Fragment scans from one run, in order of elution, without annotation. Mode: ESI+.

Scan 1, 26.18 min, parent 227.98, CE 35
strong (>30%): 186.9427
medium (5-30%): 139.0150 154.0539 155.9273 182.0981 186.0492 200.0606 209.1375 209.9828
weak (<5%): 115.9072 138.0879 157.9316 168.0930

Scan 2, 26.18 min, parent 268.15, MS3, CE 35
strong (>30%): 212.0474
medium (5-30%): 252.2529

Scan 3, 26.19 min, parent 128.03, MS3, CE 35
strong (>30%): 64.8756

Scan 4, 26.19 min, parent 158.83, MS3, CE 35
strong (>30%): 96.8608
medium (5-30%): 114.6395

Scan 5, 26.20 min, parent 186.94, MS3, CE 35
strong (>30%): 145.9417
medium (5-30%): 96.8873 114.7183 124.8923 142.8383 163.8292

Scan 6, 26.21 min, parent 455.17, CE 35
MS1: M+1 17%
strong (>30%): 288.9595 351.2654 414.0869 446.2362
medium (5-30%): 244.1621 292.3525 339.3185

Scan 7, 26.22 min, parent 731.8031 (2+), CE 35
strong (>30%): 615.6984 672.5472 679.3145 688.3315 701.3004 714.1172 715.0192 718.2988 722.9401 723.6786 1118.4648 1335.3461
medium (5-30%): 518.6561 604.9517 653.3835 664.9628 709.2686 960.4374 972.4600 1119.7043 1201.7487 1334.5265

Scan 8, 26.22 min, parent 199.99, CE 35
strong (>30%): 158.9044
medium (5-30%): 182.0955
weak (<5%): 176.8672

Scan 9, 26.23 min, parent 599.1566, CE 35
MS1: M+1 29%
strong (>30%): 311.3225 312.3088
medium (5-30%): 384.4210 434.7610 552.1810
weak (<5%): 286.9234 449.7551

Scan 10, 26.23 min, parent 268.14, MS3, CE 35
strong (>30%): 212.0753
medium (5-30%): 252.2162

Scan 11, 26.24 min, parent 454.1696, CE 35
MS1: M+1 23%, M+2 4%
strong (>30%): 244.2439 289.9967 383.1579
medium (5-30%): 166.0220 185.9788 198.8018 200.8419 234.9374 257.1419 293.0842 395.2166 396.3777 400.1398 401.7635 408.8565 417.1676 446.4013

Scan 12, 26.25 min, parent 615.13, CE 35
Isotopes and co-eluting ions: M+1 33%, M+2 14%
strong (>30%): 548.9202 580.2320 597.0878 605.9178

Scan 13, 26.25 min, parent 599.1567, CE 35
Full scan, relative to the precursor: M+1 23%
strong (>30%): 311.1433 312.2011
medium (5-30%): 320.7201 452.5203 477.0075 551.3460 568.5707 581.0148 581.9289
weak (<5%): 240.2867 419.4284 420.1235 438.2070 471.4452 480.1885 555.9283 563.9772 571.8845

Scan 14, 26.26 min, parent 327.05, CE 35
strong (>30%): 215.0551 227.9706 233.0497 250.9636
medium (5-30%): 109.0781 152.1713 308.8439

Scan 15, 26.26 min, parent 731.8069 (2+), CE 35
strong (>30%): 466.5995 541.7922 601.0690 665.3809 683.7930 688.5569 723.0927 785.4202
medium (5-30%): 304.0592 345.2300 457.2303 574.7595 648.8375 671.4157 783.5047 1044.4177 1073.5006 1118.4064 1221.3839 1249.4156 1311.1851 1318.8944

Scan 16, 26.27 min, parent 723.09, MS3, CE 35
strong (>30%): 622.7861 682.7939 701.0491 713.9909
medium (5-30%): 644.1732

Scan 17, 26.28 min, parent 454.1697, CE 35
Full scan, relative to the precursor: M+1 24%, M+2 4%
strong (>30%): 244.0555 289.0115 290.0258 391.1820 436.8071
medium (5-30%): 275.2107 340.9774 409.1346 419.2919

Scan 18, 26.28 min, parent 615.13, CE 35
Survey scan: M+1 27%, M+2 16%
strong (>30%): 525.4384 563.2747 569.0428 578.0339 597.5264
medium (5-30%): 289.2047 314.2937 323.8893 378.9850 387.2040 422.4487 578.9376 596.4114 598.1863 606.3229

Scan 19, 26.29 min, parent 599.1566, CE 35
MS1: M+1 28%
strong (>30%): 311.1520 312.1392
medium (5-30%): 336.8789 437.1177 518.5740 570.7093 572.3748
weak (<5%): 502.1993 573.5536

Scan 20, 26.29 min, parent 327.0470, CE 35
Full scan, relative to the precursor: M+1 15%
strong (>30%): 152.0746 250.8936 266.2813 267.9453 268.9255 286.1300 291.1494
medium (5-30%): 165.1110 203.2519 228.9518

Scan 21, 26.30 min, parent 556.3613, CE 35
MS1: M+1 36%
strong (>30%): 391.0853 421.9012
medium (5-30%): 165.9013 167.1347 187.8081 268.1813 369.7985 434.7802 466.3911 493.5641 496.1072 512.6987 514.9321 521.2477 522.2271 526.5136
weak (<5%): 538.8993

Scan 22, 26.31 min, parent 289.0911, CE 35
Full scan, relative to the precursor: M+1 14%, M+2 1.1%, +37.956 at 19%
strong (>30%): 126.9582

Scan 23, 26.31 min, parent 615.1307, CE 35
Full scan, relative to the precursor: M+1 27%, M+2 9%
strong (>30%): 557.4417 579.0275 607.0747

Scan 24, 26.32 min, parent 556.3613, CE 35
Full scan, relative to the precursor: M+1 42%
strong (>30%): 391.0536 454.9652 538.6307 541.2210 547.7250

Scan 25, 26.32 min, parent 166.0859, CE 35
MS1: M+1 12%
strong (>30%): 120.9558
medium (5-30%): 120.0180 149.9726

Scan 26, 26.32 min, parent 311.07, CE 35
strong (>30%): 148.9545 182.0298 185.0108
medium (5-30%): 136.1467 165.0414 294.2191
weak (<5%): 118.0865 177.0709 248.1863 265.1234

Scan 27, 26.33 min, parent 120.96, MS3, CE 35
strong (>30%): 94.0207 104.0200
medium (5-30%): 92.9161

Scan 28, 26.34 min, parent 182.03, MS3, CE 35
strong (>30%): 165.0743
medium (5-30%): 135.9588

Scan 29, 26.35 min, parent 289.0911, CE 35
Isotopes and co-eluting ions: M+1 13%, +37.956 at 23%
strong (>30%): 126.9353

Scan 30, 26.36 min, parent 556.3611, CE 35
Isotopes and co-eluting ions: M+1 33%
strong (>30%): 353.8348 390.9336 423.2855 506.3057
medium (5-30%): 538.2723

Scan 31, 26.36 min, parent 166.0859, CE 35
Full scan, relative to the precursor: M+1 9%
strong (>30%): 120.9823
medium (5-30%): 120.0277 149.8911
weak (<5%): 148.9052

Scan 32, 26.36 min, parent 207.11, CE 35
strong (>30%): 132.9963 145.0723 151.0218
medium (5-30%): 163.0637 165.9470 174.8236 189.0834

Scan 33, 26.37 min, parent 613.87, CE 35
strong (>30%): 507.2070
medium (5-30%): 356.4451 531.2587 569.2878

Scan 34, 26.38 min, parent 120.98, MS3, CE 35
strong (>30%): 91.8788 93.9333 103.9916
medium (5-30%): 80.0023 92.9573 102.7967

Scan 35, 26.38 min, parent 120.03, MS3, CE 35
strong (>30%): 91.0141 92.9899 102.8466

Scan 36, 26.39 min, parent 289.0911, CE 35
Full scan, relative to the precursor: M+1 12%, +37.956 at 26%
strong (>30%): 127.0036
weak (<5%): 189.2200

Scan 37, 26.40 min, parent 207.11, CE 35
strong (>30%): 132.9798 144.9706 151.0566
medium (5-30%): 89.0061 189.1342
weak (<5%): 136.9827 171.1008

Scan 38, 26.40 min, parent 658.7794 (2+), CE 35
strong (>30%): 474.4962 539.0098
medium (5-30%): 414.6719 415.3156 424.5142 435.6743 446.2642 455.4680 465.5427 530.0101 544.0898 599.3193 600.0983 606.5961 608.3665 609.0143 618.9789 628.4904 636.9875 649.8117 650.4701 931.3194

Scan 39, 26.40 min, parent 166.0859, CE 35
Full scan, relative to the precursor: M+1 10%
strong (>30%): 121.0314
medium (5-30%): 120.0788 149.9958
weak (<5%): 148.8525

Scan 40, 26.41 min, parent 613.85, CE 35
strong (>30%): 447.8614 460.3054 484.3273 570.2870 570.9793 595.3903

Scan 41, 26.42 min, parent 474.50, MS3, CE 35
strong (>30%): 414.9698 423.9231 443.1845 444.1622 457.4167
medium (5-30%): 272.1558 327.8290 333.4665 397.8738 400.7847 405.8918 425.8060 434.7705 453.7718 465.4572 466.1000
weak (<5%): 139.6979 169.1801 254.3285 314.4701 360.0001 456.5674

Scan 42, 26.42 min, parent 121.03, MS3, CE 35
strong (>30%): 94.0131 104.0405
medium (5-30%): 80.0087 94.8839

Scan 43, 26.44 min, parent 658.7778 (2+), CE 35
strong (>30%): 474.4609 539.0583 599.3725 608.6045 627.9178
medium (5-30%): 415.0634 423.8363 443.6512 457.4960 465.9329 479.4078 535.0286 565.1946 585.7558 628.5406 637.0424 641.7403 649.8517 650.4808 752.4899 753.4196
weak (<5%): 715.8999

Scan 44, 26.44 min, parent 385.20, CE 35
strong (>30%): 220.0501 321.2466 352.7008 367.0654
medium (5-30%): 164.9527 166.1975 248.7895 252.1350 254.9828 275.0724 277.0474 310.0490 312.1602 338.6985 342.0814 376.7767
weak (<5%): 307.1864

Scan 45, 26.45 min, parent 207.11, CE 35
strong (>30%): 132.8749 144.8771 151.0034
medium (5-30%): 89.0385 101.1140 188.9570
weak (<5%): 118.8686 165.0963 172.9670 183.9886

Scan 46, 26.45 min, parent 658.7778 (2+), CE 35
strong (>30%): 474.4722 599.6237 608.6755 628.0638 650.2383
medium (5-30%): 394.4547 406.3231 415.1415 424.1098 454.9265 465.8395 475.4392 539.2500 565.3170 585.3659 609.5049 610.8992 637.1907 641.7703 930.8196 1028.7479 1052.1503

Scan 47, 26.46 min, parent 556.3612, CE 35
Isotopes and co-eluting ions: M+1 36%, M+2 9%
strong (>30%): 391.1838 392.2197 511.1989 530.5864 544.2486
medium (5-30%): 261.0522 278.9585 279.9155 363.0113 377.3792 452.9755 497.3431 521.0566 528.4670 534.8868 535.8082 539.1453 540.4395 547.8140 548.7620

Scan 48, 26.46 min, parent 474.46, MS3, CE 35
strong (>30%): 415.0961 424.0061 443.4114 465.3844
medium (5-30%): 194.0631 290.0975 342.0728 351.0036 383.6443 391.2077 400.8906 426.7427 434.8463 436.0887 444.0794 450.6984 457.8203 466.0705
weak (<5%): 213.3022 319.8857

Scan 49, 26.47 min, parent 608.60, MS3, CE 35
strong (>30%): 359.6503 423.9420 521.6470
medium (5-30%): 212.1543 320.3501 446.5843 544.0311 575.3965 599.5240
weak (<5%): 460.8387 497.6315

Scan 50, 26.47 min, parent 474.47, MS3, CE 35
strong (>30%): 443.3287 465.2607
medium (5-30%): 216.1611 319.8007 327.7666 342.4133 383.3491 407.3045 414.8387 416.0686 423.1216 424.0309 425.8661 434.3754 444.1190 452.5591 466.2210
weak (<5%): 384.8319 457.1628

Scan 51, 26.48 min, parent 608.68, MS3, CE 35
strong (>30%): 424.0367 424.8873 455.2291 491.4420 492.3972 545.3737 600.2603
medium (5-30%): 447.1929 513.0398 513.9559 543.9750 567.3106

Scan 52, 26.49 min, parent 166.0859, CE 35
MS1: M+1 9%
strong (>30%): 119.9628
medium (5-30%): 148.9233

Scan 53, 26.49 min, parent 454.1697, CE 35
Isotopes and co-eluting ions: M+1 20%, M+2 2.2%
strong (>30%): 289.0137 411.3198
medium (5-30%): 166.0226 253.0020 342.8610 364.4026 426.3423
weak (<5%): 400.8117

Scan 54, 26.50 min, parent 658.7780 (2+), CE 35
strong (>30%): 474.3027 474.9166 599.2707 608.5716 627.8206 649.9426
medium (5-30%): 414.8460 424.1182 443.6245 455.1650 457.2355 465.7073 530.0927 538.8804 565.3152 585.7292 599.9269 623.4019 628.4576 636.9296 641.9012 752.4583

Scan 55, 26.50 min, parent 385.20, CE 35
strong (>30%): 220.0538 321.1455 339.2437 341.3368 348.8650 367.0122
medium (5-30%): 116.9005 167.1093 185.0836 212.8638 217.0845 253.2700 285.1138 342.2145 353.3086 377.2219
weak (<5%): 201.9878 347.1249 368.2168

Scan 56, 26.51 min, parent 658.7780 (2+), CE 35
strong (>30%): 474.3080 474.9374 608.4420
medium (5-30%): 423.8929 443.2434 443.9758 454.9233 465.5106 529.8269 534.9603 539.4831 599.7129 609.5505 627.7883 628.6890 637.6187 641.0184 650.0291
weak (<5%): 566.4119 633.5408 650.6845 705.9883

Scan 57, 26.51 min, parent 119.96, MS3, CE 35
strong (>30%): 92.8652 102.9465
medium (5-30%): 90.8796

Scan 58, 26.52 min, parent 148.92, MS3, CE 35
strong (>30%): 131.0636

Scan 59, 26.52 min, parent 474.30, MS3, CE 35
strong (>30%): 414.7985 423.9070 465.7049
medium (5-30%): 339.6492 375.0716 383.8718 385.3165 388.7721 406.2558 406.8695 425.7863 430.9301 440.4470 443.5228 444.3305 446.1793 452.4142 457.2573
weak (<5%): 355.1618 417.3640 422.6823 466.6867

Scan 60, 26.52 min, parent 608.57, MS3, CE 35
strong (>30%): 494.2190 500.8687 542.5866 544.1985
medium (5-30%): 416.4717

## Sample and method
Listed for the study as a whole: food metagenome, blank sample
Acquired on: LTQ-FT (Thermo Fisher Scientific)
Sample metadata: organism: food metagenome; food: Tofu
Data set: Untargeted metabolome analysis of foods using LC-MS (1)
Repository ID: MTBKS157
